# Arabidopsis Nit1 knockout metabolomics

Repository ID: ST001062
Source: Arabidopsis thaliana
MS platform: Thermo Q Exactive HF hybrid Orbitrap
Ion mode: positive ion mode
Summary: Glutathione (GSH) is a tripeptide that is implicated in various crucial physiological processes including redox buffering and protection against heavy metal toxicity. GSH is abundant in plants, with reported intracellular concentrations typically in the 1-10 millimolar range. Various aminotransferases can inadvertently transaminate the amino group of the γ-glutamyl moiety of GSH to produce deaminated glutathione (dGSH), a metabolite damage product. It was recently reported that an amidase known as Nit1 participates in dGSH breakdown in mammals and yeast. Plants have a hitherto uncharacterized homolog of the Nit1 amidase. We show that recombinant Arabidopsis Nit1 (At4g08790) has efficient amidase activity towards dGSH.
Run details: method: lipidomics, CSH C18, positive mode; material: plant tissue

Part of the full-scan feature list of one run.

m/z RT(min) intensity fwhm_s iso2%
1021.800 9.59 3.0e6 4 25
982.811 9.59 4.3e5 4 -
749.624 9.59 4.2e5 3 -
1037.775 9.59 4.0e5 4 -
477.446 9.59 3.8e5 3 -
410.779 9.59 3.4e5 4 -
745.649 9.59 3.1e5 3 -
890.050 9.59 3.0e5 10 -
772.698 9.60 5.3e5 3 -
777.653 9.60 3.1e5 3 -
214.035 9.61 3.0e5 3 -
133.590 9.64 5.2e5 3 -
353.306 9.64 3.6e5 3 -
133.701 9.64 3.5e5 3 -
1041.826 9.64 4.1e5 16 -
142.004 9.65 4.0e5 6 -
214.074 9.67 6.8e5 35 -
214.035 9.67 2.9e5 3 -
891.685 9.71 4.2e5 3 -
875.711 9.71 3.7e6 4 18
917.700 9.71 4.5e5 4 -
130.162 9.71 4.1e5 5 -
279.145 9.71 3.9e5 8 -
994.860 9.72 7.6e5 4 33
999.815 9.72 6.6e5 4 49
409.384 9.72 5.4e5 6 -
1042.829 9.72 3.2e5 13 -
1036.870 9.72 3.0e5 8 -
214.071 9.73 3.9e5 8 -
922.788 9.75 7.3e5 6 -
927.743 9.75 5.3e5 6 -
214.146 9.77 3.6e5 14 -
923.789 9.78 5.5e5 5 -
214.106 9.79 6.5e5 34 -
279.177 9.80 4.3e5 40 -
928.745 9.81 3.1e5 6 -
971.783 9.82 4.6e5 4 -
966.829 9.83 5.1e5 3 -
682.651 9.86 8.7e5 6 17
279.174 9.86 3.3e5 4 -
687.606 9.87 5.8e5 4 -
217.967 9.87 3.6e5 3 -
812.729 9.89 9.3e5 4 23
817.685 9.89 5.6e5 4 15
545.509 9.89 5.2e5 4 -
214.071 9.89 4.0e5 9 -
1143.370 9.92 1.0e6 3 55
1142.370 9.92 9.0e5 3 -
695.575 9.92 5.1e5 3 -
130.161 9.92 5.1e5 17 -
411.786 9.92 5.0e5 4 -
424.794 9.92 3.0e5 5 -
198.177 9.94 3.0e5 4 -
709.591 9.95 4.6e5 4 -
213.231 9.96 2.9e5 4 -
135.084 9.99 3.3e5 13 -
545.509 10.02 2.8e6 3 9
817.685 10.02 1.1e6 4 25
477.446 10.02 4.8e5 4 -
774.713 10.02 4.3e5 4 -
279.177 10.02 4.1e5 11 -
279.174 10.02 3.9e5 5 -
812.729 10.02 3.7e5 3 -
779.668 10.02 3.7e5 2 -
371.241 10.02 3.3e5 7 -
562.535 10.02 2.9e5 2 -
877.727 10.07 3.2e6 4 18
834.714 10.07 2.0e6 3 16
846.756 10.07 1.1e6 2 17
851.712 10.07 8.8e5 2 -
839.669 10.07 5.6e5 2 -
893.700 10.07 3.8e5 3 -
258.150 10.07 3.0e5 11 -
898.787 10.07 2.8e6 4 29
903.743 10.07 1.6e6 7 20
191.071 10.07 1.1e6 3 -
132.138 10.07 5.8e5 40 -
214.144 10.08 3.3e5 3 -
214.148 10.10 3.7e5 16 -
142.004 10.11 3.3e5 24 -
747.609 10.13 3.4e5 5 -
279.145 10.13 3.2e5 22 -
1019.784 10.14 1.3e6 7 25
1015.833 10.14 1.3e6 4 11
683.575 10.14 3.7e5 4 -
121.029 10.14 3.1e5 52 -
924.803 10.15 6.7e5 4 -
1022.892 10.15 6.0e5 4 27
1027.847 10.15 5.8e5 4 33
929.759 10.15 4.7e5 4 -
214.031 10.19 3.5e5 8 -
149.017 10.20 3.2e5 4 -
756.724 10.20 2.9e5 4 -
686.646 10.20 2.0e6 4 12
691.601 10.20 4.4e5 4 -
1014.829 10.24 2.1e6 4 -
999.816 10.24 1.4e6 3 26
994.861 10.24 1.2e6 5 -
749.623 10.24 4.9e5 3 -
425.802 10.24 4.7e5 4 -
